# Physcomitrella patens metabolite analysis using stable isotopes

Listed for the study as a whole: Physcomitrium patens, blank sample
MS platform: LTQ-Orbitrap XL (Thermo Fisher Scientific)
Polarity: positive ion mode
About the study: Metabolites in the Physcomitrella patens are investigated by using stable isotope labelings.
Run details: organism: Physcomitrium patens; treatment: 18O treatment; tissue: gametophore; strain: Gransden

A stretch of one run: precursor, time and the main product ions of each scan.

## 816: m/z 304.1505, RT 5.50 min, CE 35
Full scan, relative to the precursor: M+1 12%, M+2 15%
> 286.1125,100

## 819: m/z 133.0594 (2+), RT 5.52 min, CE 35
> 236.2460,5
> 235.1369,34
> 144.0663,68
> 143.0020,24
> 126.1174,4
> 124.1485,91
> 123.1487,100
> 122.1579,46
> 118.1349,7
> 113.1171,27
> 112.1649,8
> 100.1492,5
> 87.1222,11
> 81.0913,35

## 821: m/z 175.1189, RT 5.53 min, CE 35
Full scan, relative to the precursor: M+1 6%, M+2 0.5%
> 158.1121,100
> 157.1546,73
> 140.1457,3
> 130.1269,40
> 116.1172,61
> 114.1453,4
> 112.1363,7

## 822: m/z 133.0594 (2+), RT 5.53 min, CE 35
> 236.2407,5
> 235.1689,33
> 145.2223,5
> 144.1453,65
> 143.1382,32
> 126.1161,7
> 124.8347,20
> 124.1131,80
> 123.1448,100
> 122.1521,42
> 118.2025,11
> 113.0771,27
> 87.0946,35
> 81.1429,23

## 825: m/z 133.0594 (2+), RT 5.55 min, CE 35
> 235.0991,29
> 149.2317,4
> 144.0541,61
> 143.0550,28
> 125.0767,5
> 124.1183,72
> 123.1338,100
> 122.1128,33
> 118.1605,10
> 116.0422,7
> 113.0542,21
> 111.9316,5
> 87.0850,100
> 81.1770,25

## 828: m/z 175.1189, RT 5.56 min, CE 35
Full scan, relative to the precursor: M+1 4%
> 158.1583,100
> 157.1505,75
> 140.1435,3
> 130.1108,41
> 116.0899,56
> 112.0688,6

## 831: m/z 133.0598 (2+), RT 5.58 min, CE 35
> 235.1735,4
> 144.0625,7
> 143.0178,4
> 124.1321,10
> 123.1843,12
> 122.1373,5
> 116.1032,7
> 113.1058,3
> 87.1102,100

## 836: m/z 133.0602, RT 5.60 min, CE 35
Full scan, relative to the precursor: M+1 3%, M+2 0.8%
> 116.1155,7
> 88.0977,6
> 87.1217,100

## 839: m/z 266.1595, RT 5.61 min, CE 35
> 156.1212,8
> 145.0749,32
> 144.0890,52
> 129.0894,5
> 127.1382,8
> 123.1534,58
> 122.1057,100
> 104.1420,37
> 99.0742,6
> 81.0806,3

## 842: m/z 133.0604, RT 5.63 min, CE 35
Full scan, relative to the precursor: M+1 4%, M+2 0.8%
> 116.0962,100

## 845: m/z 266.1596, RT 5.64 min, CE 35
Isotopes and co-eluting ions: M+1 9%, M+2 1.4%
> 171.1501,4
> 156.1379,7
> 145.0585,30
> 144.0891,45
> 129.1296,5
> 127.0607,8
> 123.1360,56
> 122.1243,100
> 109.1143,6
> 99.0762,9
> 97.1176,5
> 87.1093,14
> 85.0970,11
> 81.0746,5

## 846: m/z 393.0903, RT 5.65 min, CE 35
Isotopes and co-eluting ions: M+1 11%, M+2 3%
> 375.1668,3
> 374.1018,7
> 302.9169,4
> 294.9294,7
> 133.0915,100

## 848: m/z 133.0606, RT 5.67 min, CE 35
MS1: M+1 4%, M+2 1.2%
> 115.9734,66
> 88.1068,25
> 87.1088,100

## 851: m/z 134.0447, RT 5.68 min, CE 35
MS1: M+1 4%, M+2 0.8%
> 116.0136,100
> 88.0866,36
> 87.3033,7

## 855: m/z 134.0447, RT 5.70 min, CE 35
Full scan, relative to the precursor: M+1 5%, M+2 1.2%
> 116.0101,100
> 88.1288,32
> 87.2862,5

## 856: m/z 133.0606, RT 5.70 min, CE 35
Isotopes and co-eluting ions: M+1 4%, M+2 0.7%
> 116.0629,6
> 87.1021,100

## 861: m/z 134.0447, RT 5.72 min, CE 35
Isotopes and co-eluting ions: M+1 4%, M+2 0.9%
> 116.0251,100
> 88.0697,34

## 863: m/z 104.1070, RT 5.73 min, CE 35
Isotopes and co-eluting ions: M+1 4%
> 87.2320,7
> 86.5596,4
> 60.2045,100

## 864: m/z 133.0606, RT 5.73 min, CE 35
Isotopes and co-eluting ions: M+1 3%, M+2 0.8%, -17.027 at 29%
> 124.1612,5
> 123.1275,4
> 116.0670,7
> 87.0811,100

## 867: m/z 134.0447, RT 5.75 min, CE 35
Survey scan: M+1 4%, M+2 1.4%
> 116.0219,100
> 88.0866,32

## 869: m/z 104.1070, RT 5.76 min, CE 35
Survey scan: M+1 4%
> 87.1323,55
> 86.2457,15
> 60.2440,100

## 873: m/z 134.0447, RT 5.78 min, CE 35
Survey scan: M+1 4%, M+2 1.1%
> 116.0115,100
> 88.0879,31

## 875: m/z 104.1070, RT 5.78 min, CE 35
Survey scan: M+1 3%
> 87.1032,100
> 86.1398,39
> 60.2342,24

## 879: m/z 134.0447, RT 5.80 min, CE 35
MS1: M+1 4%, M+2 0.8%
> 116.0178,100
> 88.0923,32

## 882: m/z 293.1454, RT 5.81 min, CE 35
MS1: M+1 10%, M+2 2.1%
> 275.2271,9
> 251.9373,4
> 250.9862,4
> 147.0812,100
> 130.0895,6

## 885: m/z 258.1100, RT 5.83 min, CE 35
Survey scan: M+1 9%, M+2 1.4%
> 241.1488,4
> 240.2251,90
> 222.9083,3
> 216.8798,36
> 199.2430,43
> 184.1785,100
> 180.9122,5
> 145.0926,7
> 135.1551,5
> 125.1145,11
> 104.9906,38

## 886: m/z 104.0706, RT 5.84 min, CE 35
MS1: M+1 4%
> 87.0945,100
> 86.1043,38

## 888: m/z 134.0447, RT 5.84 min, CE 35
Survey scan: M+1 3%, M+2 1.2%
> 116.0252,100
> 88.0886,31

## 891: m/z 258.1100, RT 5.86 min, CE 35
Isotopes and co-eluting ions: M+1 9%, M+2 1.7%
> 240.1127,100
> 234.9209,5
> 228.1600,6
> 223.2525,4
> 199.1315,30
> 184.1669,67
> 125.0934,12
> 104.9262,20

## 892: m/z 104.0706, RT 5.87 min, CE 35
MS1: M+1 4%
> 87.0861,100
> 86.1982,44

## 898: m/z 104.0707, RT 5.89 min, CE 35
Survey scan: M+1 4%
> 87.0857,100
> 86.1120,37

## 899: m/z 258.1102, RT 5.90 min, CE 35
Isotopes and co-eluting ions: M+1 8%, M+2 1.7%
> 249.3133,7
> 240.1567,100
> 223.0595,11
> 212.2547,9
> 210.0766,8
> 199.1107,46
> 195.9473,3
> 184.1516,82
> 104.9645,40

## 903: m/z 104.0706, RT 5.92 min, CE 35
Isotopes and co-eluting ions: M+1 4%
> 87.1025,100
> 86.1205,38

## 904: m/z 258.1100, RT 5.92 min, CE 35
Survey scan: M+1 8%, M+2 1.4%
> 241.2103,11
> 240.1934,100
> 222.9129,13
> 212.1863,7
> 199.0899,36
> 184.1311,69
> 180.8781,5
> 170.1540,4
> 128.0855,8
> 125.0440,5
> 104.9838,26

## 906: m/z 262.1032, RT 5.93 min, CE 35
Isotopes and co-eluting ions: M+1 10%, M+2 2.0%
> 133.1762,100

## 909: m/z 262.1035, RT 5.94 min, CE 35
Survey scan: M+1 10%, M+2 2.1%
> 245.1962,4
> 133.1091,100

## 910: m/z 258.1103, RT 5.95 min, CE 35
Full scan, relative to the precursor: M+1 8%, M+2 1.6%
> 241.1232,22
> 240.2382,100
> 239.0172,6
> 234.9556,4
> 217.0882,18
> 213.2712,7
> 199.0365,33
> 190.2316,5
> 184.1199,48
> 181.1320,6
> 125.0620,5
> 104.9357,22

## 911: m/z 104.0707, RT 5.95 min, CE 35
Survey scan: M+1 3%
> 87.1367,100
> 86.1430,40

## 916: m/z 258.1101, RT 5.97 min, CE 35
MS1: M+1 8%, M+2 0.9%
> 249.2322,9
> 241.1585,10
> 240.1582,100
> 223.0399,24
> 216.9236,31
> 199.0875,45
> 198.1024,6
> 184.2372,40
> 181.1466,14
> 155.1384,10
> 129.0536,14
> 124.9497,16
> 104.9391,38
> 102.0360,8

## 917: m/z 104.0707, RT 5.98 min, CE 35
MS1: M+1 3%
> 87.0885,100
> 86.0930,36

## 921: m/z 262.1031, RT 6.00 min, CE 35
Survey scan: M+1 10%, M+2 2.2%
> 245.1079,4
> 133.0538,100
> 87.1080,7

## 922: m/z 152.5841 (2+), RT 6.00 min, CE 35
> 175.1526,10
> 144.2151,71
> 129.6564,100

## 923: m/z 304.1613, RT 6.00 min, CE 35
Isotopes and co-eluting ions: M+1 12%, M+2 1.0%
> 287.1704,3
> 286.1514,69
> 268.1467,28
> 175.1353,100

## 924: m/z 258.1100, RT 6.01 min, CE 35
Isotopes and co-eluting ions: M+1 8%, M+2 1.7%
> 104.1317,100

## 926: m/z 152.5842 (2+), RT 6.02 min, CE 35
> 175.1934,9
> 144.2107,68
> 129.7360,100

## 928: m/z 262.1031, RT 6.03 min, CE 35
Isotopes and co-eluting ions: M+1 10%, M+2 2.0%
> 133.1011,100
> 87.1018,6

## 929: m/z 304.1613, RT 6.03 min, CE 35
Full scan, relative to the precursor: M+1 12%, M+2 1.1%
> 287.1423,4
> 286.1292,67
> 268.1562,28
> 175.1198,100

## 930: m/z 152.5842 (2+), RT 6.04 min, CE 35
> 175.1549,10
> 144.7522,6
> 144.1459,67
> 129.6948,100

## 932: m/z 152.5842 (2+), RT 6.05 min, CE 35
> 175.1678,9
> 144.1478,69
> 129.7248,100

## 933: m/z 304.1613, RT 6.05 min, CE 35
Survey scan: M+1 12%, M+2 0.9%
> 287.1869,5
> 286.1431,67
> 268.1459,28
> 175.1665,100

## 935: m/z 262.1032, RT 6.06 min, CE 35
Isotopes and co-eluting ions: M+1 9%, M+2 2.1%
> 245.0912,4
> 133.1097,100
> 87.1191,6

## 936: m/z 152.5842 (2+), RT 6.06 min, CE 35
> 175.1485,9
> 144.1747,71
> 129.7382,100

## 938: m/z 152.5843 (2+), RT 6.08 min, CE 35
> 175.1488,8
> 144.1924,76
> 129.7603,100

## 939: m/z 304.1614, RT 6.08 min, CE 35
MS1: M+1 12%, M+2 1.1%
> 287.2138,4
> 286.1408,68
> 268.1171,28
> 175.1407,100

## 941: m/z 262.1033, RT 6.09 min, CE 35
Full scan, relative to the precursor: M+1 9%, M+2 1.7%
> 245.1084,4
> 244.1083,3
> 133.0747,100
> 87.1094,6

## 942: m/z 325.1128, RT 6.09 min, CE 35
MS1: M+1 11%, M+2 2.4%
> 307.0147,10
> 306.1451,4
> 304.2343,3
> 288.8566,53
> 288.0785,9
> 270.9600,41
> 270.2693,4
> 252.9849,6
> 162.8971,100
> 144.9430,45
> 127.0030,19
> 97.1364,6

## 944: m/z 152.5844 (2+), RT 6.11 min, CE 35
> 175.1671,9
> 144.1930,72
> 129.7029,100

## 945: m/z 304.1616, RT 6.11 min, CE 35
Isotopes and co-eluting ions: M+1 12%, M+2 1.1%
> 287.2238,3
> 286.1434,67
> 268.1230,29
> 175.1074,100
> 158.1226,3

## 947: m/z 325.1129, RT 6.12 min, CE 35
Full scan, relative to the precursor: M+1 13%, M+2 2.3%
> 306.9901,7
> 288.9229,48
> 288.1980,13
> 270.9197,50
> 253.0036,5
> 162.8757,100
> 145.1013,47
> 127.1121,21
> 109.0849,6
> 97.0747,7

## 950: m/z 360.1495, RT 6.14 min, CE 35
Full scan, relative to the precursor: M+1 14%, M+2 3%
> 342.0751,10
> 324.9565,100
> 324.2536,17
> 162.9919,4

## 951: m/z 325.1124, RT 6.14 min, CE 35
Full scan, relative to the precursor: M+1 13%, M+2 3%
> 306.9929,7
> 288.8839,46
> 288.2342,14
> 270.9086,47
> 253.0645,4
> 162.8761,100
> 145.0191,49
> 127.0244,20
> 109.0660,6
> 97.0937,7

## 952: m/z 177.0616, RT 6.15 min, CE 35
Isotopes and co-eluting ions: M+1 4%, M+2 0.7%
> 134.0044,100

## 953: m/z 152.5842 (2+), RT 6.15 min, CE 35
> 175.1698,10
> 144.1819,74
> 129.6776,100

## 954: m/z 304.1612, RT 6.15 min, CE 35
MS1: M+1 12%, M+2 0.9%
> 287.1749,4
> 286.1458,67
> 268.1403,28
> 175.1415,100

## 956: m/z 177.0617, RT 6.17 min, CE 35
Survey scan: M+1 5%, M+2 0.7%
> 134.0447,100

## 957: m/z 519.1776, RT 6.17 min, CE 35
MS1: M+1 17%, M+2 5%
> 177.1090,100

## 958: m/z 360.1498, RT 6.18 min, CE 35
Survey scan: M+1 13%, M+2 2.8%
> 342.0329,7
> 324.8242,100
> 163.0047,5

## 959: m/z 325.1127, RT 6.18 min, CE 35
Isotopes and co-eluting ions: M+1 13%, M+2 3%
> 306.9977,4
> 288.7990,45
> 287.9484,4
> 270.9304,44
> 253.0458,5
> 162.8634,100
> 144.9844,46
> 127.0346,19
> 97.1129,6

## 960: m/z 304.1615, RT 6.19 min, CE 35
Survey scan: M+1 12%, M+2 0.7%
> 287.1552,4
> 286.1234,72
> 268.2238,29
> 175.1552,100

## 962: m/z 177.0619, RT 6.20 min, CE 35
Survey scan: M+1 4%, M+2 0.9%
> 134.0021,100

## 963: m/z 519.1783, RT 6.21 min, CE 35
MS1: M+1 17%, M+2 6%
> 177.0179,100

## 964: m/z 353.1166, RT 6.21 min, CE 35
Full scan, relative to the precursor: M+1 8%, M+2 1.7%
> 177.0537,100
> 134.0418,6

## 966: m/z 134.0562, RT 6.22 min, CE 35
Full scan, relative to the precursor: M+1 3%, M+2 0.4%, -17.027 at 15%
> 117.0483,100
> 116.1891,11
> 91.0475,51
> 88.0632,3
> 61.1342,70

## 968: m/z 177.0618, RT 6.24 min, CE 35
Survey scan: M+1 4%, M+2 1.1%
> 134.0282,100

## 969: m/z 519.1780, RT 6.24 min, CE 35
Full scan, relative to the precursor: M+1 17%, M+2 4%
> 500.8485,4
> 281.2009,4
> 177.0288,100

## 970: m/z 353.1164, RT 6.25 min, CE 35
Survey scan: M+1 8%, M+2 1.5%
> 177.0421,100
> 134.0924,6

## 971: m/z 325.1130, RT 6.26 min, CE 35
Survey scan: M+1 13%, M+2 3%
> 306.9198,15
> 306.1202,4
> 288.9302,69
> 288.2226,18
> 270.9698,39
> 258.9072,14
> 258.0228,3
> 252.9055,4
> 246.9008,9
> 163.0523,100
> 144.9774,70
> 127.0772,48
> 97.1341,13

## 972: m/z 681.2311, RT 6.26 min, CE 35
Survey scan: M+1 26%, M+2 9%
> 663.0746,15
> 662.4311,6
> 564.8154,22
> 564.1012,6
> 518.4083,9
> 504.3250,61
> 500.7189,100
> 499.4214,6
> 486.8224,24
> 486.0818,11
> 384.9160,11
> 338.8890,11
> 325.0116,77
> 288.9272,6

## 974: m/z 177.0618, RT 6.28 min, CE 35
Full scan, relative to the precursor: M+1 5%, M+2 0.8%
> 134.0179,100

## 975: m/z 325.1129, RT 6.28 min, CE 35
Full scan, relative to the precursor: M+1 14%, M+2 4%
> 306.9392,17
> 306.2344,4
> 288.9475,77
> 288.3163,19
> 276.7849,3
> 270.8895,23
> 258.8586,24
> 257.9846,4
> 246.7685,11
> 162.8785,100
> 144.9944,73
> 127.0708,61
> 109.1136,6
> 97.1182,15

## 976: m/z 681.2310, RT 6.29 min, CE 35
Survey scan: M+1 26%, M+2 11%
> 663.0610,9
> 662.4394,4
> 564.5305,28
> 518.7357,8
> 503.9473,16
> 503.0585,3
> 500.8325,86
> 500.0818,23
> 486.9262,15
> 486.1681,12
> 384.9608,13
> 339.0784,4
> 324.9927,100
> 324.1830,10

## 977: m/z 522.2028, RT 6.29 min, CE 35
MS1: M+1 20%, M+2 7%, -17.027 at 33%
> 504.4643,49
> 503.4779,6
> 324.7774,100
> 288.8167,5

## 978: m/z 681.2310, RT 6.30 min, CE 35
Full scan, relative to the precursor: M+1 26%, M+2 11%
> 663.7618,14
> 543.0972,30
> 506.2521,19
> 505.4481,66
> 504.5012,37
> 503.7228,42
> 502.4450,21
> 501.6919,69
> 487.4636,40
> 486.2764,29
> 442.3765,15
> 325.8889,70
> 324.8618,100
> 297.2858,19

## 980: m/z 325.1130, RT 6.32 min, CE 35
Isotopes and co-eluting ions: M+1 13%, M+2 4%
> 306.9863,13
> 288.9014,91
> 288.1544,8
> 271.0466,16
> 258.7914,24
> 258.1074,8
> 247.0463,7
> 162.8721,100
> 145.1593,60
> 127.0800,62
> 109.1067,6
> 97.0869,14

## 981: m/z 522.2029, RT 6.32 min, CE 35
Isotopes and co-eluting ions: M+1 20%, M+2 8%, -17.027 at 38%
> 504.4520,61
> 486.7556,26
> 486.0195,6
> 324.8948,100
> 324.1520,12
> 289.0051,4

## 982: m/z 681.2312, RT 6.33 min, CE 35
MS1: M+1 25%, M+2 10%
> 662.9317,17
> 564.9737,8
> 564.3701,12
> 542.8551,10
> 504.4885,27
> 503.7280,14
> 500.8707,58
> 500.1639,19
> 487.1145,11
> 486.3536,18
> 384.9155,6
> 338.8924,6
> 324.9319,100
> 289.0567,7

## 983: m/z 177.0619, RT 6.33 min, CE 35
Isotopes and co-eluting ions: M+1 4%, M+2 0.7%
> 134.0952,100
> 61.1380,29

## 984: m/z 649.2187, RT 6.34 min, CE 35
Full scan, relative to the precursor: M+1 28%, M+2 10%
> 486.9842,7
> 324.8362,100
> 288.8630,10
> 271.1498,5

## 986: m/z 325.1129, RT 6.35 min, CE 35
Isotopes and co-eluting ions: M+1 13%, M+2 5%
> 307.0556,18
> 306.2195,6
> 288.9119,100
> 288.2580,13
> 276.8272,5
> 271.0685,16
> 258.7704,30
> 258.1336,10
> 247.0477,11
> 163.0815,98
> 145.1136,75
> 127.0474,73
> 109.1162,5
> 97.0888,17

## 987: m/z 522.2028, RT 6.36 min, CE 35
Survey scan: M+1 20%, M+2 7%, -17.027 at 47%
> 504.5082,47
> 503.5394,10
> 486.7102,26
> 324.8507,100
> 324.2010,13
> 289.0386,4

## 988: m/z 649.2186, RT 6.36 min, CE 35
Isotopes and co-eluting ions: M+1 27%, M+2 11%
> 558.6005,3
> 486.4471,4
> 324.8148,100
> 289.0472,14
